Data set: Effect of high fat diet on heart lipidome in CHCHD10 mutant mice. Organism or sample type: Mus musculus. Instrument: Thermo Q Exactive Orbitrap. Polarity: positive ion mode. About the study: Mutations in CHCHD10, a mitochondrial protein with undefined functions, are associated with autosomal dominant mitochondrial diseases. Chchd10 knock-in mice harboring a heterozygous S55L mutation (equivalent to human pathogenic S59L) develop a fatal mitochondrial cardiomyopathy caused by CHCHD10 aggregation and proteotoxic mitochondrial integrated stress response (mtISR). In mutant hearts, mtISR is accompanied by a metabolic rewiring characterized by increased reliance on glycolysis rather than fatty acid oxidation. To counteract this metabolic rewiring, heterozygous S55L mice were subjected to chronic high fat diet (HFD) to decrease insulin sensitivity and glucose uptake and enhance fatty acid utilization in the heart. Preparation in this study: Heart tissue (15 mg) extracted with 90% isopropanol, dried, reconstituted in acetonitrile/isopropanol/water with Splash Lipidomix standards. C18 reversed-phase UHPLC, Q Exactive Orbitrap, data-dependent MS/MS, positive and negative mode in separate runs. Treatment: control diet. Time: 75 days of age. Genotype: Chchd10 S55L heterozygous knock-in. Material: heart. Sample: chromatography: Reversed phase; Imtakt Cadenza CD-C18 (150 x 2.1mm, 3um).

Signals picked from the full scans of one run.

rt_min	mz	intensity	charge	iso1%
20.30	847.6666	5.3e5	-	-
20.30	576.5710	4.3e5	-	-
20.30	736.5842	4.3e5	-	-
20.30	594.5818	3.4e5	-	-
20.30	880.6125	3.3e5	-	-
20.32	697.3647	2.2e6	1	25
20.32	750.5588	1.4e6	-	-
20.32	1171.7536	1.2e6	1	93
20.32	631.5659	5.2e5	1	58
20.32	669.5442	4.9e5	-	-
20.32	1192.7748	3.7e5	-	-
20.32	387.2888	2.8e5	-	-
20.32	719.5766	2.2e5	-	-
20.34	756.5886	3.7e6	1	50
20.34	311.2575	2.8e6	1	25
20.34	922.2883	6.6e5	1	92
20.34	707.5006	5.5e5	-	-
20.34	338.3411	4.6e5	-	-
20.34	537.6157	2.5e5	-	-
20.36	782.6472	1.2e6	1	50
20.36	876.6830	4.9e5	1	44
20.36	764.6401	4.6e5	1	58
20.36	1181.9861	2.9e5	1	81
20.38	850.6666	5.2e6	1	53
20.38	916.6777	1.6e6	1	63
20.38	854.6611	1.3e6	1	43
20.38	893.6801	5.0e5	-	-
20.38	742.5739	4.9e5	1	53
20.40	570.5275	3.7e5	-	-
20.40	800.5930	2.8e5	-	-
20.40	722.5923	2.4e5	-	-
20.42	770.6030	2.2e6	1	48
20.42	824.5546	8.5e5	1	58
20.42	848.5536	5.8e5	1	56
20.42	797.6227	5.8e5	-	-
20.42	842.5418	4.8e5	-	-
20.42	392.2872	3.8e5	-	-
20.42	798.5386	3.4e5	-	-
20.42	832.5803	3.4e5	-	-
20.42	817.5524	3.2e5	-	-
20.42	881.7090	2.8e5	-	-
20.42	872.6486	2.2e5	-	-
20.44	818.5435	6.4e5	1	53
20.44	914.7228	4.4e5	-	-
20.44	906.6265	4.1e5	1	75
20.44	889.6436	3.4e5	-	-
20.44	646.5234	2.7e5	-	-
20.44	482.4043	2.5e5	-	-
20.46	895.5733	5.6e5	-	-
20.46	850.6280	4.8e5	-	-
20.46	526.4309	3.1e5	-	-
20.48	890.6625	2.1e6	1	63
20.48	604.5063	2.0e6	1	45
20.48	610.5826	1.0e6	1	51
20.48	610.5889	1.0e6	1	53
20.48	653.6538	8.8e5	1	51
20.48	796.6191	6.3e5	-	-
20.48	624.6028	5.3e5	-	-
20.48	846.6313	5.1e5	1	45
20.48	1132.0928	2.7e5	-	-
20.48	639.6379	2.6e5	-	-
20.50	1181.0382	4.1e6	1	80
20.50	593.5134	2.9e6	1	46
20.50	1154.0745	1.4e6	1	65
20.50	667.6697	1.1e6	1	43
20.50	652.5859	9.2e5	1	54
20.50	530.5292	7.4e5	1	44
20.50	672.5547	5.1e5	1	44
20.50	684.5770	4.3e5	-	-
20.50	666.4614	2.6e5	-	-
20.50	609.5927	2.5e5	-	-
20.50	685.4356	2.4e5	-	-
20.52	550.6278	2.1e6	1	32
20.52	700.4722	5.6e5	1	41
20.52	263.2365	4.5e5	-	-
20.52	264.2680	2.8e5	-	-
20.54	822.5992	3.2e6	1	51
20.54	551.5503	1.7e6	1	37
20.54	678.6023	1.2e6	1	46
20.54	844.5805	5.9e5	1	48
20.54	553.3894	5.8e5	1	36
20.54	709.4976	4.1e5	1	58
20.54	652.6709	4.1e5	-	-
20.54	692.6177	4.0e5	-	-
20.56	972.7336	2.1e6	1	64
20.56	994.7145	1.7e6	1	62
20.56	826.6622	1.6e6	1	50
20.56	664.5891	1.3e6	1	42
20.56	962.7846	4.8e5	1	70
20.56	954.7234	2.7e5	-	-
20.56	778.6520	2.4e5	-	-
20.56	878.5843	2.3e5	-	-
20.58	718.6092	1.7e6	1	53
20.58	726.4890	6.5e5	1	50
20.58	618.5816	6.5e5	1	59
20.58	717.5419	5.3e5	-	-
20.58	1180.0903	4.6e5	1	78
20.58	853.4785	2.2e5	-	-
20.60	712.5858	1.5e6	1	48
20.60	679.6705	6.3e5	-	-
